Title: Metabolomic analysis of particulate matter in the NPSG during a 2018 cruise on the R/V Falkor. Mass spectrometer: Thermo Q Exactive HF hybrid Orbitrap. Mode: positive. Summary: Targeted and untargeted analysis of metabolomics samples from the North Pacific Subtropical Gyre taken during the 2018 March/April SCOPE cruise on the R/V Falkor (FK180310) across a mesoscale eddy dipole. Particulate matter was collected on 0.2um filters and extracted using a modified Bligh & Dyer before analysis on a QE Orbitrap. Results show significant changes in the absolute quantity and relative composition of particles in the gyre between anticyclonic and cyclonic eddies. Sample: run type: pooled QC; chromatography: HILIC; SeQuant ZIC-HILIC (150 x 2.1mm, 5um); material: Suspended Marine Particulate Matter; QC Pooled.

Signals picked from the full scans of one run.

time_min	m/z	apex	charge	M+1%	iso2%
6.07	157.097	3.7e5	-	-	-
6.07	384.110	2.4e5	-	-	-
6.16	117.049	6.3e6	-	-	-
6.16	112.051	1.3e6	1	5	-
6.23	162.113	2.7e5	-	-	-
6.34	152.071	7.6e5	-	-	-
6.41	179.005	7.9e5	-	-	-
6.41	180.008	3.9e5	-	-	-
6.43	181.012	1.9e7	1	3	-
6.43	83.061	2.0e6	-	-	-
6.45	373.094	3.9e5	-	-	-
6.57	312.041	2.3e6	-	-	-
6.58	118.087	1.2e8	1	5	-
6.58	141.066	4.4e5	-	-	-
6.60	62.061	6.2e6	1	3	-
6.60	97.065	7.0e5	-	-	-
6.62	124.100	1.3e7	-	-	-
6.62	119.084	4.5e5	-	-	-
6.62	204.123	3.6e5	-	-	-
6.63	123.097	3.1e5	-	-	-
6.68	133.099	2.6e5	-	-	-
6.69	111.092	5.0e5	-	-	-
6.69	109.077	2.4e5	-	-	-
6.91	137.046	3.5e5	-	-	-
6.92	168.066	3.2e5	-	-	-
6.96	153.077	7.6e5	1	6	-
7.02	160.097	7.3e5	1	8	-
7.14	138.055	6.0e6	1	8	-
7.15	111.092	9.8e5	-	-	-
7.15	84.056	8.0e5	-	-	-
7.15	101.071	5.5e5	-	-	-
7.15	87.092	5.4e5	-	-	-
7.15	128.082	4.9e5	-	-	-
7.15	112.087	4.8e5	-	-	-
7.15	97.077	4.6e5	-	-	-
7.15	126.066	4.5e5	-	-	-
7.15	122.072	4.3e5	-	-	-
7.15	109.076	4.3e5	-	-	-
7.15	151.098	4.1e5	-	-	-
7.15	76.076	3.8e5	-	-	-
